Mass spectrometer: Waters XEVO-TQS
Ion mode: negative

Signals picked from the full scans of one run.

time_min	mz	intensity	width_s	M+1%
5.27	112.853	8.9e7	118	-
5.27	584.891	4.8e7	37	-
5.27	585.147	4.6e7	37	-
5.27	585.083	4.4e7	37	-
5.27	584.763	3.8e7	41	-
5.27	585.339	2.8e7	39	-
5.27	584.571	2.7e7	41	-
5.30	182.747	1.3e8	151	-
5.30	182.427	1.3e8	126	-
5.30	585.019	4.6e7	41	-
5.30	584.955	4.3e7	39	-
5.30	585.211	4.2e7	43	-
5.30	584.699	4.1e7	37	-
5.30	585.275	3.6e7	41	-
5.30	584.635	3.2e7	41	-
5.30	183.323	2.9e7	104	-
5.34	182.619	1.3e8	149	-
5.34	183.003	1.3e8	143	-
5.34	183.195	8.9e7	118	-
5.37	183.067	1.3e8	135	-
5.37	183.131	1.3e8	118	-
5.37	112.597	7.8e7	114	-
5.37	112.661	7.5e7	126	-
5.37	182.299	7.0e7	128	-
5.37	112.469	6.5e7	120	-
5.37	113.237	3.8e7	100	-
5.37	366.697	2.7e7	69	-
5.40	112.917	8.7e7	122	-
5.40	113.045	8.1e7	124	-
5.40	366.825	2.6e7	69	-
5.44	113.109	7.6e7	118	-
5.47	182.555	1.3e8	143	-
5.47	182.491	1.3e8	128	-
5.47	112.981	8.8e7	120	-
5.47	112.533	6.7e7	114	-
5.47	113.173	6.0e7	116	-
5.51	182.875	1.3e8	163	-
5.51	182.363	1.2e8	126	-
5.51	112.725	8.2e7	124	-
5.51	112.405	5.7e7	114	-
5.51	246.752	2.5e7	16	-
5.54	182.683	1.3e8	143	-
5.54	182.811	1.3e8	137	-
5.61	262.625	1.3e8	8	-
5.61	262.689	1.3e8	8	-
5.61	262.817	1.3e8	8	-
5.61	262.753	1.3e8	8	-
5.61	262.881	1.3e8	8	-
5.61	262.945	1.3e8	8	-
5.61	262.561	1.2e8	8	-
5.61	263.009	1.2e8	8	-
5.61	263.073	1.2e8	8	-
5.61	262.497	1.1e8	8	-
5.61	262.433	1.1e8	8	-
5.61	262.369	8.7e7	8	-
5.61	263.137	8.4e7	8	-
5.61	490.675	7.3e7	8	-
5.61	490.803	7.1e7	6	-
5.61	268.770	7.1e7	8	-
5.61	262.305	7.0e7	8	-
5.61	268.833	6.7e7	8	-
5.61	490.739	6.7e7	8	-
5.61	268.706	6.4e7	8	-
5.61	490.867	6.3e7	8	-
5.61	490.419	6.3e7	8	-
5.61	490.611	6.3e7	8	-
5.61	490.547	6.2e7	8	-
5.61	268.641	6.2e7	8	-
5.61	490.483	6.1e7	8	-
5.61	268.898	5.9e7	8	-
5.61	490.931	5.8e7	8	-
5.61	268.578	5.7e7	8	-
5.61	263.201	5.7e7	10	-
5.61	268.962	5.4e7	8	-
5.61	490.291	5.4e7	8	-
5.61	490.355	5.3e7	8	-
5.61	268.513	5.2e7	8	-
5.61	268.449	5.0e7	8	-
5.61	490.995	4.5e7	6	-
5.61	269.026	4.5e7	8	-
5.61	490.227	4.3e7	6	-
5.61	268.385	4.1e7	8	-
5.61	269.090	4.0e7	8	-
5.61	268.321	3.9e7	8	-
5.61	496.628	3.7e7	8	-
5.61	496.564	3.6e7	8	-
5.61	496.500	3.5e7	8	-
5.61	496.692	3.5e7	8	-
5.61	496.372	3.5e7	8	-
5.61	496.436	3.5e7	8	-
5.61	496.756	3.4e7	8	-
5.61	496.308	3.2e7	8	-
5.61	269.154	3.1e7	8	-
5.61	496.884	3.0e7	8	-
5.61	496.948	2.8e7	8	-
5.61	496.820	2.8e7	8	-
5.61	496.244	2.7e7	8	-
5.61	497.012	2.6e7	8	-
5.81	396.780	3.5e7	88	-
5.85	396.844	3.5e7	86	-
